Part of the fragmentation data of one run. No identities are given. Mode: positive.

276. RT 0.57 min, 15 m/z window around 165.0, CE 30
n  m/z  Intensität
1  159.006  5
2  158.953  3
3  157.011  100
4  152.967  3
5  152.930  3
6  150.951  11
7  150.091  7
8  141.016  17
9  139.000  7
10  134.956  4
11  134.920  6
12  123.991  6
13  120.981  5
14  102.971  16
15  97.008  6
16  90.948  6
17  85.030  7
18  84.960  93
19  79.022  13
20  78.014  5
21  72.938  5
22  72.081  6
23  62.019  15
24  61.011  39
25  56.966  3

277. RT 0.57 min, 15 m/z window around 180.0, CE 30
n  m/z  Intensität
1  178.945  4
2  169.933  3
3  168.961  41
4  154.963  3
5  152.966  62
6  151.952  3
7  150.971  4
8  150.951  100
9  148.956  5
10  138.951  3
11  136.952  7
12  134.956  74
13  133.959  3
14  132.961  4
15  125.961  6
16  120.941  6
17  118.943  7
18  118.925  4
19  107.951  8
20  90.948  17
21  89.940  15
22  79.022  41
23  72.938  20
24  71.930  7
25  62.019  4
26  61.011  27
27  56.943  7
28  55.935  3

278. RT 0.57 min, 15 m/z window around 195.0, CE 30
n  m/z  Intensität
1  194.990  33
2  185.006  60
3  178.946  25
4  168.961  49
5  166.995  45
6  157.011  49
7  152.967  60
8  150.951  100
9  141.016  7
10  136.952  7
11  134.956  69
12  125.961  7
13  125.003  10
14  118.943  6
15  118.925  11
16  107.950  6
17  106.992  6
18  105.917  7
19  97.008  8
20  90.948  25
21  89.940  14
22  84.960  7
23  79.022  26
24  72.938  20
25  71.930  8
26  62.019  26
27  61.011  57
28  55.935  6

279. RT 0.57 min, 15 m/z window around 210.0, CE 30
n  m/z  Intensität
1  199.004  3
2  157.011  100
3  150.951  3
4  139.000  4
5  61.011  18

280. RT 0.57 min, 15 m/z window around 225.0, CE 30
n  m/z  Intensität
1  224.926  7
2  219.010  26
3  218.017  9
4  200.999  4
5  199.003  6
6  192.962  20
7  183.017  14
8  179.954  9
9  171.026  53
10  168.961  21
11  167.004  11
12  166.008  7
13  165.006  58
14  160.951  19
15  159.006  71
16  158.953  30
17  158.014  22
18  157.011  100
19  155.022  11
20  150.951  36
21  138.999  5
22  137.011  21
23  120.940  6
24  97.008  7
25  63.007  12
26  62.019  19
27  62.015  5
28  61.011  57

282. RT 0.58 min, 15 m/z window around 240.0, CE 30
n  m/z  Intensität
1  226.894  8
2  198.995  19
3  187.000  3
4  186.928  49
5  185.964  5
6  185.006  69
7  184.933  3
8  182.979  6
9  181.987  4
10  180.984  100
11  171.904  4
12  168.917  9
13  166.995  27
14  162.973  31
15  157.011  23
16  141.016  5
17  102.971  12
18  84.960  93
19  62.019  5
20  61.011  11

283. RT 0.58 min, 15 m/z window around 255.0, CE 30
n  m/z  Intensität
1  198.953  6
2  197.958  6
3  196.956  100
4  194.961  6
5  180.941  3
6  179.947  4
7  178.946  68
8  176.951  4
9  168.961  18
10  152.967  37
11  150.951  53
12  148.956  3
13  136.952  4
14  134.956  52
15  132.961  3
16  118.943  3
17  90.948  6
18  89.940  8
19  79.022  8
20  72.938  5
21  61.011  8

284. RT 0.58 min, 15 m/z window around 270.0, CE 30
n  m/z  Intensität
1  245.923  17
2  227.975  15
3  226.893  14
4  224.927  18
5  213.960  43
6  213.001  39
7  209.964  33
8  208.955  23
9  207.960  11
10  204.965  26
11  195.949  70
12  194.990  100
13  192.962  13
14  185.006  22
15  166.995  24
16  160.951  18
17  158.953  29
18  157.011  14
19  151.959  15
20  150.951  12
21  118.925  17
22  105.917  18
23  90.948  18
24  79.022  49
25  72.938  13
26  63.027  13
27  62.019  73
28  61.011  84

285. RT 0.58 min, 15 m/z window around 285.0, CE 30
n  m/z  Intensität
1  284.930  85
2  282.935  5
3  254.919  10
4  242.938  4
5  240.941  4
6  227.975  9
7  226.928  4
8  225.929  4
9  224.927  100
10  223.980  3
11  222.960  4
12  222.932  7
13  209.964  21
14  206.917  5
15  196.955  4
16  196.932  17
17  192.961  5
18  183.949  7
19  180.961  6
20  179.954  3
21  178.946  3
22  168.962  4
23  165.938  8
24  150.951  8
25  134.956  3
26  79.022  5
27  62.019  11
28  61.011  30

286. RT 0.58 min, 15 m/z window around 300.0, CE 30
n  m/z  Intensität
1  294.991  25
2  284.930  25
3  253.972  9
4  252.965  8
5  244.984  8
6  239.961  14
7  238.962  8
8  237.960  51
9  236.984  10
10  234.988  100
11  225.885  17
12  224.927  33
13  223.944  28
14  221.951  15
15  213.886  9
16  196.956  11
17  195.973  10
18  193.971  24
19  192.962  60
20  178.946  7
21  174.985  13
22  168.962  25
23  166.971  13
24  150.951  46
25  119.957  12
26  79.022  27
27  62.019  44
28  61.011  45

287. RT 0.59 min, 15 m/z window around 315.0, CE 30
n  m/z  Intensität
1  312.926  26
2  284.931  52
3  280.888  16
4  266.911  39
5  262.876  13
6  258.902  20
7  256.936  11
8  254.920  11
9  252.922  39
10  248.900  36
11  225.886  22
12  224.927  100
13  210.921  15
14  196.957  46
15  196.933  20
16  192.911  33
17  180.984  21
18  178.946  39
19  174.900  11
20  168.962  17
21  158.953  11
22  152.967  22
23  150.951  45
24  134.956  33
25  84.960  50
26  79.022  59
27  62.019  65
28  61.011  72

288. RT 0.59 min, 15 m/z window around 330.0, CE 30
n  m/z  Intensität
1  324.875  11
2  313.884  7
3  302.985  7
4  282.883  91
5  280.888  8
6  272.978  9
7  265.874  9
8  264.873  87
9  254.888  29
10  252.966  7
11  236.878  18
12  226.893  73
13  224.897  8
14  208.976  8
15  208.883  39
16  197.959  8
17  196.956  97
18  178.946  82
19  168.961  37
20  152.966  57
21  150.951  100
22  134.956  82
23  90.948  15
24  89.940  10
25  79.022  41
26  72.938  9
27  62.019  27
28  61.011  50

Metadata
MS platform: Thermo Q Exactive Orbitrap
Run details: method: positive ion mode, C18 reversed phase; material: small molecule standard mixes; run type: standard; chromatography: Reversed phase; Thermo Hypersil GOLD aQ C18 (100 x 2.1mm,1.9um); pulldowngroup: standards
Study: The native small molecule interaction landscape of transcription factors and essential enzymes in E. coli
